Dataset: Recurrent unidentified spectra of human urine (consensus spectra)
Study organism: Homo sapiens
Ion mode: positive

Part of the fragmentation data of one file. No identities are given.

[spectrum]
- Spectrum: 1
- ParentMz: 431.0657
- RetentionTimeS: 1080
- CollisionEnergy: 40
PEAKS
(343.0493,101); (333.0650,193); (315.0540,98);
(314.0702,34); (309.0649,725); (301.0384,45);
(291.0543,1000); (273.0438,176); (268.0645,17);
(263.0593,214); (255.1570,92); (255.0338,31);
(247.0642,43); (245.0488,603); (227.0956,16);
(227.0382,194); (209.0289,23); (190.9864,42);
(189.0072,19); (186.9917,72); (177.0072,39);
(174.9916,36); (171.0805,36); (170.9967,28);
(162.9916,349); (158.9967,99); (156.9812,27);
(144.9811,450); (142.9387,45); (140.9862,13);
(134.9966,17); (128.9861,40); (126.9706,140);
(116.9861,63); (98.9756,65); (84.9598,34)

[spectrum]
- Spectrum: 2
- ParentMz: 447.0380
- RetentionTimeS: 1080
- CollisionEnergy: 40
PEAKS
(371.0244,14); (343.0266,37); (331.0265,138);
(327.0319,13); (325.0160,70); (313.0163,165);
(303.0319,34); (299.0369,21); (297.0210,177);
(289.0162,53); (287.0368,14); (285.0212,395);
(273.0212,50); (267.0105,47); (257.0257,13);
(255.0115,15); (249.0219,20); (245.0264,145);
(243.0108,51); (242.0029,22); (227.0155,85);
(194.9252,19); (190.9643,12); (174.9691,31);
(172.9534,19); (172.0841,14); (171.0807,1000);
(168.9585,23); (160.9534,13); (149.0235,23);
(144.9585,28); (132.9584,25)

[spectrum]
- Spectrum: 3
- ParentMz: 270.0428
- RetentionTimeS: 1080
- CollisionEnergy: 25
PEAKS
(270.0431,96); (268.0276,19); (265.0371,72);
(263.0221,24); (261.0425,18); (260.9960,11);
(257.0227,14); (247.0272,1000); (246.8866,19);
(245.0110,280); (237.0059,78); (229.0167,26);
(227.0007,21); (221.0112,25); (218.9954,81);
(171.0807,112); (169.0652,25); (149.0961,13)

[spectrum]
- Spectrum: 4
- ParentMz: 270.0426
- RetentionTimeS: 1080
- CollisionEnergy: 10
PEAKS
(270.0431,1000); (268.0270,19); (265.0371,26);
(261.0422,10); (260.9959,7); (252.1223,8);
(250.0600,46); (249.0521,31); (247.0272,440);
(246.8864,31); (241.0546,14); (239.1489,21);
(229.0164,21); (222.0287,51); (213.0230,16);
(178.2261,10)

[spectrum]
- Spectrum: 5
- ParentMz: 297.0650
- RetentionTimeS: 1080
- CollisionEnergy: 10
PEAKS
(297.0642,1000); (294.9151,24); (279.2320,18);
(279.1588,61); (279.0695,14); (279.0542,108);
(274.8994,6); (274.8814,37); (274.0256,8);
(271.0851,10); (261.1480,32); (255.9433,16);
(253.0746,11); (251.1790,12); (250.9385,46);
(232.9284,209); (214.9176,118)

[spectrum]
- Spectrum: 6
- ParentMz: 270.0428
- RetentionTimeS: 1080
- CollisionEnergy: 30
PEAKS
(270.0433,47); (268.0277,11); (265.0373,68);
(263.0218,63); (252.0980,12); (247.0274,1000);
(245.0110,676); (242.9952,20); (237.0060,281);
(229.0162,39); (227.0005,49); (224.0357,10);
(221.0107,71); (219.0214,33); (218.9954,235);
(217.0159,22); (202.8970,11); (191.0007,11);
(174.9014,21); (171.0807,313); (170.0731,11);
(169.0652,96); (165.0548,29); (149.0963,13);
(88.0757,21); (84.9597,12)

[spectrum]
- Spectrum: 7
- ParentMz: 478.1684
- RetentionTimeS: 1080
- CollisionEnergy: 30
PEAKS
(478.1696,12); (303.1388,17); (303.1201,20);
(302.2319,16); (302.1357,170); (284.1248,12);
(259.1490,100); (258.1456,1000); (197.0926,33);
(85.0267,17)

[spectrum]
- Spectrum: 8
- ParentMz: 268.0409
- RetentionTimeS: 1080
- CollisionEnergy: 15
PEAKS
(268.0406,237); (250.1431,14); (245.0690,45);
(245.0475,41); (244.8855,198); (240.0457,1000);
(226.8752,26); (226.0190,138); (136.0616,44)

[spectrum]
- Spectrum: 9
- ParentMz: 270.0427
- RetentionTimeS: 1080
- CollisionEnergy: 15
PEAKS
(270.0431,473); (268.0270,36); (265.0374,70);
(261.0423,16); (247.8846,11); (247.0271,1000);
(246.8879,33); (245.0108,24); (239.1491,16);
(229.0164,29); (222.0288,46); (213.0231,24)

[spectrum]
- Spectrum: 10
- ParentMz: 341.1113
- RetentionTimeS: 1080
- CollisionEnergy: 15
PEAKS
(341.1110,1000); (323.1003,700); (279.1106,137);
(178.2274,20); (80.9478,10)

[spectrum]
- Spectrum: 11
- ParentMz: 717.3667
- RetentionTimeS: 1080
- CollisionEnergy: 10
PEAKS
(717.3665,1000)

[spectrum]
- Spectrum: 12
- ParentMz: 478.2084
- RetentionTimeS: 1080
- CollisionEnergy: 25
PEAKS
(213.0915,1000); (90.0915,16)

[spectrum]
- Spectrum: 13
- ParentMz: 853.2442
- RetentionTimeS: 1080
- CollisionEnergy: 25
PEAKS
(680.5480,10); (501.1794,286); (483.1691,143);
(465.1585,82); (455.0856,259); (437.0748,145);
(421.1685,54); (419.0649,35); (375.0747,71);
(353.0543,77); (351.0735,30); (321.0631,48);
(280.0611,550); (279.0530,1000); (277.0519,47);
(263.0695,168); (262.0503,22); (261.0433,10);
(253.0738,490); (249.0173,184); (245.1146,30);
(239.0218,707); (235.0631,189); (221.0117,130);
(217.0525,14)

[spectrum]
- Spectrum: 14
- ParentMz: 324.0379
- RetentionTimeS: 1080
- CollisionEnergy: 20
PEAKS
(324.0380,44); (319.0332,133); (302.0192,10);
(301.0964,67); (301.0583,14); (301.0223,522);
(292.6945,71); (283.0857,58); (283.0483,135);
(283.0118,1000); (280.0494,12); (278.0999,245);
(277.8535,55); (265.0387,10); (259.8433,14);
(257.0324,305); (255.0166,100); (239.0218,669);
(237.0061,48); (211.0269,36); (168.1021,11);
(120.0809,122)

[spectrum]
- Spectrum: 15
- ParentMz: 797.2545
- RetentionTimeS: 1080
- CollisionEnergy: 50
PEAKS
(335.0801,203); (317.0696,1000); (307.0850,49);
(293.0697,365); (289.0748,88); (275.0592,688);
(265.0748,101); (257.0485,60); (249.0798,38);
(247.0642,423); (229.0537,59); (193.0536,65);
(175.0431,50)

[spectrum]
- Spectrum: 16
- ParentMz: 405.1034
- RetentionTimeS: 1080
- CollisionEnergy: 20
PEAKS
(405.1062,75); (403.0903,320); (387.1493,24);
(359.1008,45); (344.0757,29); (341.0899,58);
(325.1415,723); (323.0793,44); (307.1309,1000);
(289.0960,41); (281.0686,75); (277.1202,38);
(271.0642,11); (269.0685,226); (250.9389,36);
(232.9289,119); (229.0858,14); (214.9180,79);
(201.0911,75); (183.0808,46); (153.1276,79)

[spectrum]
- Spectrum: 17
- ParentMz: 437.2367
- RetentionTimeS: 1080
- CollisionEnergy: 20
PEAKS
(437.2366,1000); (391.0976,8); (377.0914,67);
(321.1005,14); (303.0912,26); (297.1012,6);
(279.0909,24); (261.1483,12); (159.1171,38)

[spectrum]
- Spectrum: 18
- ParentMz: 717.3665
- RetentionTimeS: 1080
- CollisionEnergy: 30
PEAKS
(717.3663,1000); (70.0637,5)

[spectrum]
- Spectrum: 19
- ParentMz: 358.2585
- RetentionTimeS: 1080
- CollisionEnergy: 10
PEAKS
(358.2587,1000); (340.1754,7); (339.8973,12);
(335.8495,14); (335.0791,10); (334.8542,6);
(317.0697,18); (317.0442,8); (316.9564,9);
(316.0597,8); (295.0484,7); (293.8977,38);
(183.1005,8)

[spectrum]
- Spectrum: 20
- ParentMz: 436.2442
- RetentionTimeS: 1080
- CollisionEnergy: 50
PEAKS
(327.1702,42); (280.1175,37); (262.1069,25);
(254.0094,22); (244.0965,22); (235.9986,13);
(234.1118,14); (224.1275,87); (221.1000,34);
(220.0962,392); (216.1011,15); (208.0963,18);
(206.1169,43); (202.0856,181); (192.1013,37);
(182.1168,22); (180.1012,181); (174.0907,31);
(167.0889,43); (166.0855,784); (165.1096,68);
(164.1063,1000); (162.0906,26); (148.0750,33);
(146.0957,38); (144.0647,39); (126.0905,88);
(122.0956,60); (121.0877,16); (98.0591,15);
(88.0384,106); (84.9587,13); (84.0435,30);
(83.0847,67); (56.9638,18); (55.0533,72)

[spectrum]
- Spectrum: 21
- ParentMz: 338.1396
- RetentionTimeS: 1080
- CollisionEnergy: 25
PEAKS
(338.1396,1000); (320.1298,46); (319.1509,13);
(315.8857,40); (315.0210,16); (297.8753,36);
(297.1369,6); (297.1009,16); (296.1288,10);
(280.1542,17); (279.1026,17); (255.8744,19);
(253.8849,5); (250.1235,46); (211.9319,19);
(210.1123,6); (186.0194,85); (184.0035,26);
(170.0421,22); (152.0317,103); (150.1273,24);
(135.1164,16); (124.0753,14); (121.1008,6);
(107.0851,11); (95.0851,14); (85.0280,13);
(81.0695,5)

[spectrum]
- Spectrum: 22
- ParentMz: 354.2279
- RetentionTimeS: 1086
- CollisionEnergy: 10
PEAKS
(354.2281,1000); (331.9163,115); (331.1434,29);
(331.1062,60); (330.8512,17); (329.8837,12);
(327.0341,9); (323.1494,12); (313.9055,20);
(313.1318,14); (313.0960,46); (309.0989,8);
(308.8998,15); (255.8255,12); (188.9424,14);
(187.7834,13); (173.0539,11); (165.9333,12);
(154.8792,12); (135.1480,11); (95.8888,13);
(94.0508,12); (78.8725,7); (65.0344,13);
(63.9728,8)

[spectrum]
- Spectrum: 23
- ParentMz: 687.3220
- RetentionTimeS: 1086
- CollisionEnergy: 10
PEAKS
(687.3204,1000); (656.1230,51); (631.0431,47);
(592.7791,39); (579.8729,47); (510.2025,52);
(454.2761,49); (359.0631,45); (299.1328,50);
(279.1316,30); (178.2273,96); (148.9281,38);
(130.0686,39); (55.0353,48)

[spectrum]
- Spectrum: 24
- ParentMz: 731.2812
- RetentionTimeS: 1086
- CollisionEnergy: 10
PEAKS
(731.2814,1000); (676.2940,16); (657.8295,19);
(612.0781,19); (597.1334,21); (561.1500,119);
(555.2499,290); (543.1396,31); (438.9755,20);
(403.1280,28); (403.0910,34); (385.1191,38);
(304.7019,17); (171.9446,18); (147.0577,21);
(142.8767,23); (120.9369,17)

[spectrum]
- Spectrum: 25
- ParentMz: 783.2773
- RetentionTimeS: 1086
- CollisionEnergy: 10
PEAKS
(783.2762,50); (765.2643,17); (667.3500,18);
(649.2555,24); (649.1274,17); (610.0040,18);
(607.2443,120); (561.1495,22); (554.8923,15);
(519.1378,30); (512.5143,14); (437.1125,1000);
(419.1014,68); (403.0913,39); (390.8542,20);
(377.0917,214); (333.1011,45); (324.2728,15);
(252.2062,12); (249.2833,20); (178.2259,59);
(90.0512,18); (88.9815,16)

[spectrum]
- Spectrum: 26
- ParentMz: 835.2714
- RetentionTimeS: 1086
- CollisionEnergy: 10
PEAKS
(740.7895,29); (710.5828,30); (659.2383,71);
(613.4926,29); (514.2261,30); (483.2065,1000);
(473.6701,33); (472.1355,27); (437.1127,99);
(413.3904,28); (398.3718,20); (381.7545,31);
(363.7007,29); (344.1377,26); (299.1815,26);
(268.7896,29); (246.0918,30); (245.1153,33);
(221.2389,29); (196.8971,26); (93.8770,24);
(58.0374,29)

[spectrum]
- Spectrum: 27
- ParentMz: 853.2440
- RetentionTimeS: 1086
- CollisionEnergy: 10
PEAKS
(717.9992,38); (677.2103,114); (614.8393,31);
(594.2503,34); (529.2538,34); (521.9876,34);
(507.5171,33); (502.9141,31); (501.1788,1000);
(455.0852,752); (437.0748,65); (337.3965,26);
(278.7314,32); (274.0932,40); (245.1152,49);
(231.9722,35); (212.2056,31); (210.1608,32);
(173.7857,38); (142.8519,33); (116.0652,31);
(112.9254,33); (92.8969,22); (60.0594,28)

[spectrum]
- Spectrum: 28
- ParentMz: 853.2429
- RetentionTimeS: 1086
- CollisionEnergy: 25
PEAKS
(780.6194,51); (651.3155,62); (618.4625,64);
(556.8184,56); (540.1643,66); (501.1795,192);
(500.2632,56); (483.1681,101); (476.1707,49);
(465.1589,108); (455.0854,114); (449.0078,60);
(437.0764,66); (406.7216,56); (375.0746,90);
(349.8524,60); (336.3172,52); (317.7176,54);
(309.1802,48); (303.9289,55); (280.0608,371);
(279.0534,1000); (277.0525,64); (276.0896,70);
(273.0900,54); (262.0370,95); (253.0742,627);
(245.1158,82); (239.0221,535); (238.8541,63);
(235.0639,97); (196.0282,54); (156.0502,49);
(140.9646,53)

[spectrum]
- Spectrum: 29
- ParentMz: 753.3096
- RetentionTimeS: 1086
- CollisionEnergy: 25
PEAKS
(734.2056,30); (683.9255,34); (577.2774,1000);
(574.6619,34); (558.1734,32); (452.1926,66);
(425.1096,99); (379.1296,104); (275.9050,21);
(219.1045,28); (200.2227,28); (154.9132,22);
(125.9939,21); (86.8854,31); (59.9920,17);
(59.9451,15); (55.0729,30)

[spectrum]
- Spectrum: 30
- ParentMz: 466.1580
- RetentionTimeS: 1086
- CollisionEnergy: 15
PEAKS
(461.1526,252); (457.1588,26); (448.1662,16);
(443.1419,1000); (434.8596,17); (425.1310,109);
(337.3012,16); (336.8696,16); (333.0427,24);
(327.1444,29); (304.7276,15); (290.1400,45);
(290.1085,21); (273.0754,15); (255.1594,16);
(241.8764,11); (222.9445,15); (191.1990,16);
(190.9720,16); (178.2251,26); (175.1122,14);
(110.0645,15); (86.0570,13); (85.0975,11);
(75.9328,16); (66.0148,15)

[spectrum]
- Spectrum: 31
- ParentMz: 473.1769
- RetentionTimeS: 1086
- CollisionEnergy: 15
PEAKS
(455.0626,133); (413.0512,189); (395.1335,1000);
(387.3745,64); (377.1232,105); (373.1200,41);
(359.1126,53); (347.4065,41); (339.0512,114);
(329.2055,36); (306.9521,40); (297.1670,129);
(279.1583,102); (261.1489,39); (258.9714,38);
(223.1473,45); (191.1069,250); (181.0605,39);
(180.1018,50); (169.0612,54); (147.8540,30);
(122.9983,35); (119.0953,44); (84.1096,30);
(61.0397,76); (60.0003,38)

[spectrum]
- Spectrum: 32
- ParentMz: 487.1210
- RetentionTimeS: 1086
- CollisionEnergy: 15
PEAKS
(487.1201,155); (472.6760,27); (464.7665,17);
(407.8412,25); (355.0896,24); (236.8613,23);
(235.0728,1000); (213.0900,33); (204.0876,20);
(114.0660,28); (75.1067,22); (56.0687,15)

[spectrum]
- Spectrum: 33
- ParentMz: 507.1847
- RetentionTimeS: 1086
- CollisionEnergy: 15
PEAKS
(507.1849,192); (502.1779,103); (484.1688,74);
(466.1561,196); (466.0836,36); (461.1519,290);
(443.1419,1000); (440.3017,35); (425.1319,128);
(331.1502,41); (313.2173,35); (290.9923,87);
(281.1761,36); (278.0819,33); (253.1963,44);
(195.9594,54); (148.9038,33); (128.9419,20);
(121.0351,38); (104.0318,35)

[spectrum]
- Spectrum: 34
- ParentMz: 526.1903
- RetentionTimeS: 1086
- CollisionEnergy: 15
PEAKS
(521.1866,152); (503.1751,163); (485.1642,1000);
(485.1295,86); (462.1147,166); (444.1018,56);
(443.1418,165); (382.8800,53); (336.2775,34);
(330.4003,40); (319.7932,40); (242.7790,38);
(237.9458,94); (234.8884,42); (214.9657,81);
(144.8155,35); (122.8876,42); (114.0664,69);
(113.1201,39); (85.0703,19); (51.9503,34)

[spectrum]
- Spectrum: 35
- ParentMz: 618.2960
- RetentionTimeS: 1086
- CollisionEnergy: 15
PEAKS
(593.3600,27); (559.4819,24); (557.7153,27);
(443.0843,27); (417.4574,24); (382.0975,27);
(321.1180,32); (299.8575,23); (227.8247,24);
(220.1369,1000); (203.1106,191); (179.0880,24);
(160.1405,23); (155.8433,16); (122.0464,24);
(105.9097,16); (70.9672,14)

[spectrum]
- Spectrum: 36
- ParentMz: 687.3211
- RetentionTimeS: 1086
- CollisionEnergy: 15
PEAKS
(687.3204,1000); (658.5017,84); (558.5962,79);
(537.9172,73); (444.8158,74); (442.3410,72);
(373.3267,57); (369.9153,60); (332.9567,67);
(314.9884,69); (313.0618,41); (308.6921,36);
(295.8842,45); (271.3109,67); (97.0863,68);
(92.8782,46)

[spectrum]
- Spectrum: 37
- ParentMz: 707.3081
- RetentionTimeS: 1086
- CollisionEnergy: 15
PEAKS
(707.3068,1000); (700.8524,59); (660.0113,65);
(517.0518,60); (480.6810,52); (473.2290,60);
(370.0399,34); (349.9777,54); (341.0390,53);
(219.0530,56); (167.1152,57); (101.9199,42);
(72.0049,34); (58.0021,37); (51.9942,32)

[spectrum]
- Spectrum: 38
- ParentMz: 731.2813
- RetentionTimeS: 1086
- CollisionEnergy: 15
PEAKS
(731.2809,419); (683.9049,54); (670.1367,62);
(561.1488,324); (555.2485,1000); (543.1390,120);
(523.3909,33); (479.0890,54); (471.1162,92);
(445.1391,69); (432.3520,51); (403.1281,226);
(385.1188,227); (251.1061,28); (235.2107,47);
(126.0727,57); (124.0453,44); (73.9171,39);
(71.9018,62); (57.9175,54); (56.9765,28)

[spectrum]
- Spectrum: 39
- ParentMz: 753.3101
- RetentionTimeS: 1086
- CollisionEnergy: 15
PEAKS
(746.8487,48); (727.3655,46); (694.9617,40);
(667.8452,49); (577.2778,1000); (575.1259,46);
(566.8235,42); (537.0027,47); (390.7993,43);
(378.3910,44); (351.4326,53); (336.3102,46);
(299.9594,30); (220.7589,47); (187.1039,46);
(171.8408,25); (170.9607,44); (147.1037,25);
(133.0863,48); (89.0597,46); (71.0808,37);
(64.0971,25); (62.0310,24); (60.9707,38)

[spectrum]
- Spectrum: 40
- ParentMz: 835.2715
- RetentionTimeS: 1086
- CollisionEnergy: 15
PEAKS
(824.3952,19); (768.0397,18); (656.2758,16);
(514.5244,17); (512.2881,18); (483.2065,1000);
(465.1967,17); (437.1136,131); (419.1017,40);
(363.1385,26); (357.1017,45); (349.7572,18);
(349.0963,52); (330.8937,15); (328.4076,18);
(287.7148,19); (268.0356,17); (252.9658,16);
(169.9057,18); (144.0485,14); (135.0268,17);
(107.0284,12); (99.1162,20); (67.9829,10);
(60.9797,15); (52.9787,10)
